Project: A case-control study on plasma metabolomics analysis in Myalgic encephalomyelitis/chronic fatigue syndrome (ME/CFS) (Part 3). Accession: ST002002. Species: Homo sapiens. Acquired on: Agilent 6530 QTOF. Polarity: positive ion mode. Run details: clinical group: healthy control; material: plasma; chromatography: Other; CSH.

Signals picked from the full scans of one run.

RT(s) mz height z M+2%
603 851.709 9.3e4 1 20
603 902.803 3.0e4 1 -
603 888.795 2.1e4 1 -
605 846.752 1.1e6 1 20
606 914.810 3.5e4 1 -
607 893.699 1.5e4 1 37
608 872.768 3.5e6 1 23
608 877.725 2.3e5 1 21
608 956.861 1.6e5 1 27
608 942.847 6.7e5 1 23
609 928.826 5.0e4 1 -
609 913.795 1.4e4 - -
610 898.784 1.3e6 1 26
610 968.862 2.0e5 1 27
610 982.877 5.4e4 1 26
610 954.843 1.8e4 1 -
610 903.743 7.5e4 1 24
611 369.351 4.0e5 1 5
611 673.589 2.1e4 1 -
611 690.618 6.0e5 1 14
611 695.572 7.0e4 1 16
612 922.784 3.4e5 1 -
612 927.756 2.6e4 - -
612 808.738 2.3e4 1 19
612 367.267 1.6e4 - -
612 717.630 1.4e4 1 16
613 948.800 7.6e4 1 -
613 760.695 1.5e4 1 23
613 992.862 4.8e4 1 -
613 774.712 1.9e4 1 21
614 834.753 6.5e4 1 20
614 1006.877 1.8e4 1 -
616 932.852 1.4e4 - -
617 439.212 1.7e4 1 -
617 239.224 6.7e4 1 -
617 122.056 1.6e4 - -
618 860.769 1.2e5 1 20
618 930.844 5.8e4 1 -
619 888.790 2.2e4 - -
621 994.878 6.0e4 1 30
621 640.601 3.6e4 1 15
621 1008.893 2.8e4 1 31
621 886.784 8.5e4 1 -
621 903.742 4.0e4 1 -
621 929.761 3.0e4 - -
621 301.141 1.7e4 1 -
622 951.817 3.4e4 - -
622 924.801 3.1e5 - -
623 898.785 3.6e5 1 -
624 950.816 3.8e4 - -
624 750.711 2.3e4 1 18
624 671.574 3.1e5 1 14
624 925.804 2.2e5 - -
624 149.023 5.7e4 - -
624 736.696 2.7e4 1 21
625 666.617 3.5e6 1 14
625 369.350 1.9e6 1 -
625 279.158 1.8e5 1 -
625 1320.155 8.2e4 1 55
625 649.591 3.6e4 1 15
625 907.848 2.1e4 1 11
625 729.533 1.7e4 1 42
625 892.832 1.3e5 1 22
625 827.710 4.4e4 1 19
625 866.815 2.2e4 1 -
625 694.637 2.0e4 1 -
626 796.739 1.0e5 1 17
626 669.628 9.5e4 1 -
626 371.357 8.7e4 - -
626 1017.935 6.1e4 1 35
627 822.755 7.7e5 1 18
627 391.283 1.4e5 1 -
627 205.085 7.1e4 - -
627 906.844 3.6e4 - -
627 853.726 1.1e5 1 20
627 693.632 4.6e4 - -
627 890.810 2.2e4 1 -
627 921.856 2.1e4 - -
627 889.797 1.6e4 - -
628 848.769 2.2e6 1 20
628 918.848 3.2e5 1 24
629 932.862 7.8e4 1 22
629 692.634 5.4e4 - -
629 904.823 4.1e4 - -
629 915.813 3.4e4 - -
630 882.752 1.5e4 - -
632 874.785 6.7e6 1 24
632 900.800 2.0e6 1 25
632 944.863 1.2e6 1 24
632 879.743 3.2e5 1 22
632 958.879 2.6e5 1 26
632 930.846 8.9e4 1 -
632 916.827 5.9e4 1 -
632 895.716 2.5e4 1 29
632 937.700 2.0e4 1 55
632 970.879 2.8e5 1 27
634 905.761 9.8e4 1 25
634 984.894 7.7e4 1 31
634 928.819 4.1e4 1 -
634 956.862 2.4e4 1 -
634 942.843 2.0e4 1 -
637 836.769 6.7e4 1 18
637 301.141 1.4e4 1 -
639 906.840 3.0e4 - -
639 862.785 1.5e5 1 -
639 867.743 1.6e4 - -
640 932.862 7.2e4 1 -
641 864.792 3.4e4 1 -
641 888.801 1.0e5 1 32
643 425.197 2.1e4 - -
645 239.224 7.8e4 - -
645 211.193 2.2e5 - -
645 225.208 2.1e5 1 36
645 213.190 7.3e4 - -
645 439.212 2.1e4 - -
646 241.221 2.6e4 - -
647 996.897 4.6e4 1 29
647 212.196 3.0e4 - -
647 1010.912 2.8e4 1 27
647 253.239 1.6e4 1 -
648 953.837 2.0e4 - -
648 952.834 2.0e4 - -
648 931.781 1.6e4 - -
649 926.825 2.0e5 1 -
649 367.268 1.5e4 - -
650 855.754 7.0e4 1 22
651 934.890 7.6e4 1 -
651 923.886 1.7e4 - -
651 850.798 1.6e6 1 19
651 920.878 2.8e5 1 23
651 881.770 2.4e5 1 21
651 824.782 1.6e5 1 18
651 932.875 6.5e4 - -
651 894.862 3.5e4 1 25
652 906.853 3.6e4 - -
652 939.730 1.6e4 1 -
652 876.813 5.1e6 1 23
652 946.893 8.5e5 1 24
652 960.908 1.8e5 1 25
653 918.855 4.8e4 1 -
653 933.879 4.4e4 - -
653 917.842 2.6e4 - -
653 897.746 1.8e4 1 -
654 944.866 1.7e4 - -
654 902.825 1.7e6 1 26
654 668.641 2.5e5 1 13
654 972.904 2.3e5 1 27
654 391.287 7.6e4 1 5
655 369.354 7.7e5 1 5
655 1019.963 2.3e4 1 -
655 673.595 2.3e4 1 16
655 1324.200 3.6e4 1 54
655 958.886 2.1e4 - -
656 907.776 1.0e5 1 22
656 929.839 7.7e4 1 17
656 928.835 6.9e4 - -
656 987.920 4.2e4 1 10
656 1298.181 3.7e4 1 42
657 986.916 6.2e4 - -
661 864.801 5.7e4 1 21
662 890.815 8.0e4 1 26
662 896.839 2.5e4 1 -
662 868.825 1.7e4 - -
663 869.832 3.4e5 1 21
663 953.925 8.2e4 1 26
664 939.910 1.6e5 1 24
664 874.788 3.3e4 1 -
664 925.894 2.3e4 1 29
664 911.876 1.8e4 1 27
672 922.879 3.8e4 1 -
672 936.891 2.5e4 1 22
674 974.910 1.3e5 - -
674 949.897 1.2e5 1 10
674 962.910 8.7e4 1 26
674 852.801 8.5e4 1 20
674 883.773 3.8e4 1 24
674 934.877 2.7e4 1 -
674 920.861 2.0e4 1 -
674 960.893 1.7e4 1 -
675 878.817 4.8e5 1 22
675 904.833 4.2e5 1 28
675 948.894 1.7e5 - -
675 975.914 1.0e5 1 -
675 988.926 6.4e4 1 27
675 909.791 3.7e4 1 23
675 946.877 1.5e4 - -
676 931.847 4.3e4 1 20
676 930.847 3.7e4 - -
682 367.333 3.1e4 1 -
682 722.679 3.9e4 1 20
682 369.350 2.3e4 1 -
682 792.757 1.4e4 1 29
683 806.774 1.6e4 1 28
686 122.057 1.5e4 - -
688 425.196 2.8e4 1 -
690 439.212 2.4e4 - -
696 906.848 4.2e4 1 28
696 990.940 1.4e4 1 28
697 976.924 2.4e4 1 23
697 880.831 2.2e4 1 20
697 932.862 1.8e4 1 -
701 958.879 2.0e4 1 34
701 751.707 2.1e4 - -
701 301.141 1.9e4 1 -
704 724.695 1.6e6 1 16
704 1436.310 1.6e5 1 59
704 1076.011 1.2e5 1 34
704 729.651 9.4e4 1 16
704 205.085 6.4e4 - -
705 369.350 1.8e6 1 5
705 279.158 1.6e5 1 3
705 391.283 8.8e4 1 5
705 149.023 4.8e4 - -
705 707.669 2.0e4 1 -
706 478.388 1.4e5 1 -
706 367.266 2.8e4 1 -
706 752.712 1.6e4 1 -
707 808.789 4.7e4 1 21
707 794.773 4.0e4 1 25
707 766.742 1.9e4 1 -
707 780.757 1.8e4 1 21
710 750.558 2.0e4 - -
712 934.878 1.7e4 1 -
712 960.890 2.2e4 1 36
713 122.055 1.4e4 - -
720 988.924 1.5e4 1 29
720 962.908 1.4e4 1 31
729 492.403 3.5e4 1 -
732 380.278 2.0e4 - -
732 121.119 1.9e4 - -
739 369.350 5.5e4 1 -
739 1115.080 5.2e4 1 39
739 1027.976 2.9e4 1 32
739 1129.095 1.7e4 1 37
739 1045.001 1.4e4 1 39
742 253.239 2.4e4 - -
744 366.263 1.1e5 - -
758 522.880 4.0e4 1 -
758 130.159 5.4e5 1 -
758 211.193 4.4e5 1 35
758 225.208 3.8e5 1 35
758 563.943 1.9e5 1 17
758 132.138 1.9e5 1 -
758 239.224 1.2e5 1 32
758 549.927 4.3e4 1 19
758 561.948 3.2e4 1 -
758 546.917 1.5e4 - -
758 139.122 1.5e4 - -
759 129.102 5.4e4 - -
759 550.628 2.1e4 1 10
759 228.104 1.5e4 - -
759 197.177 1.5e4 1 31
759 125.106 1.4e4 1 -
760 160.180 3.7e4 1 -
761 425.196 6.6e4 1 -
761 439.212 5.4e4 - -
775 122.063 1.4e4 - -
793 122.065 1.4e4 - -
811 122.063 1.6e4 - -
821 122.066 1.4e4 - -
